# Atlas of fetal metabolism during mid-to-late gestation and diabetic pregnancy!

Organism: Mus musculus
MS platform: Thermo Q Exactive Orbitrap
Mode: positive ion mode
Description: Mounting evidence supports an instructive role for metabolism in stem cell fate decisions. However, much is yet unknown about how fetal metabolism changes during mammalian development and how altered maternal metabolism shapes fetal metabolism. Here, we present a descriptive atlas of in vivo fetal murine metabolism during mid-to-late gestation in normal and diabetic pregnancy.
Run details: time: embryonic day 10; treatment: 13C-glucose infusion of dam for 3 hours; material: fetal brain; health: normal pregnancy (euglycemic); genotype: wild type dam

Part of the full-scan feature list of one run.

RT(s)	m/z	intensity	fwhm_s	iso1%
416	609.0534	5.8e4	16	-
416	872.0746	5.7e4	22	-
416	450.0469	5.6e4	13	-
416	603.0616	5.3e4	16	38
416	550.0607	5.1e4	16	-
416	288.1378	5.0e4	19	-
416	495.0614	4.8e4	13	-
416	556.0524	4.8e4	16	-
416	79.8947	4.7e4	13	-
416	212.0782	4.5e4	29	-
416	656.0680	4.4e4	16	-
416	664.0562	3.7e4	13	-
416	255.1173	3.5e4	16	-
416	210.0970	3.4e4	26	-
416	283.1213	3.0e4	19	-
416	713.5649	2.9e4	16	-
416	344.0410	2.8e4	13	-
416	445.0539	2.4e4	13	-
416	78.5631	2.4e4	16	-
416	211.9840	2.3e4	26	-
416	229.1113	1.8e4	16	-
416	218.0442	1.7e4	26	-
419	444.0560	1.9e5	16	-
419	310.1126	1.3e5	16	-
419	210.0608	1.3e5	29	-
419	120.0692	1.3e5	19	-
419	448.0496	1.2e5	16	-
419	452.3210	1.1e5	16	-
419	393.0500	8.0e4	13	-
419	662.0589	7.5e4	13	-
419	723.0505	7.5e4	16	-
419	551.0602	7.3e4	16	-
419	873.0734	7.2e4	22	-
419	292.1023	5.1e4	13	-
419	871.0765	4.9e4	16	-
419	247.1395	4.9e4	19	-
419	194.0094	4.8e4	29	-
419	395.0469	4.5e4	13	-
419	389.0556	3.7e4	13	-
419	198.0427	3.2e4	16	-
419	289.0404	3.1e4	16	-
419	168.9605	2.5e4	29	-
419	116.0457	2.4e4	19	-
419	505.0465	2.2e4	13	-
422	383.0857	1.9e5	16	-
422	223.0809	1.9e5	19	-
422	199.1003	1.8e5	13	-
422	135.0665	1.7e5	25	-
422	200.1039	1.3e5	13	-
422	191.1024	1.2e5	22	-
422	104.1069	1.2e5	16	-
422	144.0654	1.1e5	22	-
422	121.0627	1.0e5	13	-
422	102.1281	9.8e4	16	-
422	148.0602	8.9e4	26	-
422	466.0565	8.2e4	13	-
422	86.0952	5.8e4	19	-
422	161.0919	5.5e4	13	-
422	173.0919	5.0e4	29	-
422	195.0876	4.7e4	89	-
426	231.0973	1.8e5	19	-
426	213.0939	1.3e5	55	-
426	193.0945	1.0e5	9	-
426	174.0872	8.0e4	19	-
426	186.1060	7.1e4	41	-
426	385.1528	6.7e4	13	-
426	364.1163	6.3e4	32	-
426	114.0551	5.2e4	19	-
426	332.0906	4.7e4	25	-
426	71.0718	4.1e4	16	-
426	162.0762	3.0e4	55	-
429	92.0617	1.8e5	9	-
429	283.1096	1.8e5	22	-
429	343.1528	1.7e5	12	-
429	259.1567	1.1e5	19	-
429	414.0634	8.6e4	13	-
429	309.1286	5.3e4	31	-
429	208.1904	4.4e4	47	-
432	469.1970	2.2e5	16	-
432	258.0874	1.9e5	19	-
432	258.1400	1.5e5	22	-
432	261.6046	1.4e5	16	-
432	245.0800	9.3e4	16	-
432	262.6039	8.2e4	13	-
435	258.2153	2.5e5	25	-
435	523.0465	1.6e5	12	-
435	398.0323	1.4e5	16	-
435	115.0502	3.5e4	25	-
438	590.1127	1.8e5	19	-
438	72.0557	9.8e4	22	-
438	405.2081	7.3e4	22	-
438	273.0175	6.9e4	16	-
438	212.0644	6.8e4	57	-
438	328.1860	3.8e4	31	-
441	125.9844	2.5e5	25	-
441	258.1511	2.4e5	15	-
441	126.0367	2.2e5	19	-
441	715.1259	1.7e5	12	-
441	90.0465	1.2e5	19	-
441	468.1076	9.0e4	15	-
